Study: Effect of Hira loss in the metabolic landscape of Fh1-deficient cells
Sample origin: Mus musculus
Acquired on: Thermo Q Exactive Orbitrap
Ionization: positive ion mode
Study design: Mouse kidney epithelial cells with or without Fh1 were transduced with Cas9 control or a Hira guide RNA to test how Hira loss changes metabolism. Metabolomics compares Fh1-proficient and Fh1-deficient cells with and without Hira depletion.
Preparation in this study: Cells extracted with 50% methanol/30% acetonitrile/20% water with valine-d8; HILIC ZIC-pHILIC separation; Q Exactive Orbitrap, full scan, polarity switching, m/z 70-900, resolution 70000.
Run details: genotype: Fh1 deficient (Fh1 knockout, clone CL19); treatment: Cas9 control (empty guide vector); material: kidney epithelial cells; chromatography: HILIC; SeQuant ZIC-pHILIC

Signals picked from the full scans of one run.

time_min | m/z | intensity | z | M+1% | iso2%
16.93 | 568.784 | 1.2e6 | - | - | -
16.93 | 732.802 | 1.0e6 | - | - | -
16.93 | 670.802 | 8.8e5 | - | - | -
16.93 | 608.802 | 7.4e5 | - | - | -
16.93 | 546.802 | 6.9e5 | - | - | -
16.93 | 692.784 | 6.5e5 | - | - | -
16.93 | 816.785 | 5.5e5 | - | - | -
16.93 | 652.766 | 5.4e5 | - | - | -
16.93 | 436.840 | 4.8e5 | - | - | -
16.93 | 608.775 | 4.7e5 | - | - | -
16.93 | 714.767 | 3.7e5 | - | - | -
16.93 | 674.748 | 3.4e5 | - | - | -
16.93 | 794.802 | 3.0e5 | - | - | -
16.93 | 776.765 | 2.7e5 | - | - | -
16.95 | 480.856 | 2.2e6 | 1 | 6 | -
16.95 | 502.838 | 1.8e6 | - | - | -
16.95 | 228.006 | 1.6e6 | - | - | -
16.95 | 440.838 | 1.5e6 | - | - | -
16.95 | 648.820 | 1.1e6 | - | - | -
16.95 | 524.820 | 1.1e6 | - | - | -
16.95 | 330.876 | 8.5e5 | - | - | -
16.95 | 626.838 | 7.7e5 | - | - | -
16.95 | 374.866 | 4.5e5 | - | - | -
16.95 | 838.767 | 3.7e5 | - | - | -
16.95 | 98.984 | 3.6e5 | - | - | -
16.95 | 624.776 | 3.2e5 | - | - | -
16.95 | 708.757 | 2.7e5 | - | - | -
16.95 | 398.846 | 2.5e5 | - | - | -
16.97 | 224.912 | 2.1e6 | - | - | -
16.97 | 518.787 | 4.7e5 | - | - | -
16.97 | 458.874 | 4.5e5 | - | - | -
16.97 | 584.757 | 4.1e5 | - | - | -
16.97 | 748.776 | 3.6e5 | - | - | -
16.97 | 686.776 | 3.5e5 | - | - | -
16.97 | 182.949 | 3.4e5 | - | - | -
16.97 | 726.793 | 3.1e5 | - | - | -
16.97 | 242.878 | 2.8e5 | - | - | -
16.97 | 562.776 | 2.8e5 | - | - | -
16.97 | 832.758 | 2.7e5 | - | - | -
16.97 | 770.758 | 2.4e5 | - | - | -
16.97 | 270.900 | 2.3e5 | - | - | -
16.99 | 372.829 | 1.9e6 | - | - | -
16.99 | 228.910 | 1.7e6 | - | - | -
16.99 | 412.822 | 1.3e6 | - | - | -
16.99 | 496.830 | 1.1e6 | - | - | -
16.99 | 434.830 | 1.1e6 | - | - | -
16.99 | 478.794 | 9.0e5 | - | - | -
16.99 | 580.812 | 8.0e5 | - | - | -
16.99 | 518.812 | 7.0e5 | - | - | -
16.99 | 456.812 | 6.4e5 | - | - | -
16.99 | 664.794 | 5.2e5 | - | - | -
16.99 | 602.795 | 5.0e5 | - | - | -
16.99 | 352.845 | 4.9e5 | - | - | -
16.99 | 374.892 | 4.9e5 | - | - | -
16.99 | 290.910 | 4.7e5 | - | - | -
16.99 | 540.794 | 3.8e5 | - | - | -
16.99 | 374.827 | 3.3e5 | - | - | -
16.99 | 642.813 | 2.7e5 | - | - | -
16.99 | 346.850 | 2.7e5 | - | - | -
16.99 | 618.768 | 2.6e5 | - | - | -
17.01 | 328.866 | 2.0e6 | - | - | -
17.01 | 412.848 | 1.4e6 | - | - | -
17.01 | 558.831 | 1.1e6 | - | - | -
17.01 | 80.954 | 7.3e5 | - | - | -
17.01 | 308.856 | 6.1e5 | - | - | -
17.01 | 428.796 | 5.4e5 | - | - | -
17.01 | 240.886 | 4.5e5 | - | - | -
17.01 | 596.786 | 4.3e5 | - | - | -
17.01 | 494.768 | 3.8e5 | - | - | -
17.01 | 472.786 | 3.6e5 | - | - | -
17.01 | 474.848 | 3.4e5 | - | - | -
17.01 | 330.864 | 3.3e5 | - | - | -
17.01 | 534.786 | 2.9e5 | - | - | -
17.01 | 680.769 | 2.7e5 | - | - | -
17.01 | 702.749 | 2.6e5 | - | - | -
17.01 | 556.768 | 2.4e5 | - | - | -
17.01 | 436.827 | 2.3e5 | - | - | -
17.01 | 534.760 | 2.3e5 | - | - | -
17.01 | 764.749 | 2.2e5 | - | - | -
17.01 | 498.828 | 2.2e5 | - | - | -
17.01 | 600.731 | 2.1e5 | - | - | -
17.01 | 414.846 | 2.0e5 | - | - | -
17.03 | 322.832 | 1.9e6 | - | - | -
17.03 | 202.892 | 1.2e6 | - | - | -
17.03 | 366.822 | 1.2e6 | - | - | -
17.03 | 284.876 | 1.1e6 | - | - | -
17.03 | 344.840 | 1.0e6 | - | - | -
17.03 | 244.884 | 9.8e5 | - | - | -
17.03 | 388.803 | 7.9e5 | - | - | -
17.03 | 428.822 | 7.8e5 | - | - | -
17.03 | 122.945 | 6.4e5 | - | - | -
17.03 | 512.804 | 5.8e5 | - | - | -
17.03 | 450.804 | 4.9e5 | - | - | -
17.03 | 144.934 | 4.7e5 | - | - | -
17.03 | 574.805 | 4.4e5 | - | - | -
17.03 | 79.990 | 4.0e5 | - | - | -
17.03 | 324.830 | 3.3e5 | - | - | -
17.03 | 490.822 | 2.8e5 | - | - | -
17.03 | 528.778 | 2.5e5 | - | - | -
17.03 | 590.778 | 2.5e5 | - | - | -
